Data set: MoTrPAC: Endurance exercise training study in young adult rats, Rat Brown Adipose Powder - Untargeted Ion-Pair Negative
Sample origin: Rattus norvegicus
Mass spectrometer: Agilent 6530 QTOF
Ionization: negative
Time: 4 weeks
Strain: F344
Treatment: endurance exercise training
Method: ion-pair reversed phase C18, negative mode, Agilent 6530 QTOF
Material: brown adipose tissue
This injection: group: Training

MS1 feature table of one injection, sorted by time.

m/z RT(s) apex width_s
494.287 882 4.3e3 8
489.355 882 3.7e3 8
986.216 882 3.7e3 8
483.113 882 3.2e3 7
979.466 882 3.1e3 5
568.092 882 2.9e3 8
394.166 882 2.7e3 5
1149.415 882 2.6e3 7
470.253 883 5.1e3 8
328.191 883 3.8e3 8
982.009 883 2.3e3 8
1160.945 885 2.8e3 5
579.305 886 3.4e3 5
701.290 886 3.3e3 6
706.276 886 2.6e3 4
571.854 887 8.6e3 7
486.876 887 8.5e3 7
656.831 887 8.0e3 7
741.809 887 5.6e3 7
826.788 887 5.1e3 7
494.297 887 4.9e3 8
489.366 887 4.8e3 7
911.764 887 4.6e3 6
894.945 887 4.1e3 6
996.741 887 3.6e3 8
546.301 887 2.5e3 6
1046.347 887 2.4e3 7
1038.013 887 2.3e3 14
680.267 888 1.0e4 7
253.217 888 9.1e3 7
557.427 888 7.2e3 6
714.240 888 6.5e3 5
799.218 888 4.7e3 6
884.195 888 4.0e3 6
606.278 890 5.6e3 3
531.274 891 5.1e3 7
694.235 891 4.9e3 5
829.296 891 2.8e3 9
785.499 891 2.3e3 8
822.611 891 2.3e3 19
690.299 892 8.2e3 4
450.263 892 7.6e3 6
407.188 892 7.0e3 11
835.050 892 6.9e3 12
670.234 892 6.3e3 4
826.470 892 6.3e3 4
775.276 892 6.1e3 4
843.313 892 5.9e3 7
860.254 892 4.3e3 4
552.333 892 4.3e3 9
755.212 892 4.1e3 4
1005.006 892 3.7e3 11
928.290 892 3.7e3 8
848.453 892 3.5e3 3
840.188 892 3.4e3 6
561.357 892 3.3e3 35
388.179 892 2.8e3 3
933.430 892 2.3e3 4
669.298 892 2.3e3 4
976.306 893 1.0e4 6
750.072 893 8.8e3 11
653.301 893 7.4e3 8
571.293 893 5.3e3 6
758.336 893 4.6e3 8
592.251 893 4.5e3 5
869.521 893 3.9e3 4
412.162 893 3.0e3 12
378.158 893 2.8e3 4
335.190 893 2.6e3 4
337.186 893 2.3e3 11
1098.246 893 2.2e3 7
751.275 894 9.0e3 5
836.252 894 8.4e3 5
561.256 894 7.3e3 5
929.493 894 6.8e3 5
596.320 894 5.8e3 5
921.231 894 4.7e3 5
531.347 894 4.5e3 5
588.313 894 4.2e3 4
1099.448 894 3.3e3 4
618.301 894 3.3e3 7
503.336 894 3.0e3 6
731.210 894 2.9e3 4
802.470 894 2.8e3 5
998.287 894 2.6e3 6
566.330 895 8.1e3 5
496.143 895 6.2e3 11
920.026 895 4.7e3 12
1006.209 895 3.7e3 5
1014.470 895 3.6e3 5
225.186 895 3.3e3 8
1013.266 895 3.1e3 8
1089.989 895 2.8e3 11
1091.187 895 2.5e3 4
844.316 895 2.3e3 8
467.310 895 2.3e3 4
415.353 895 2.2e3 6
673.357 896 6.9e3 8
367.215 896 4.9e3 4
835.512 896 4.0e3 5
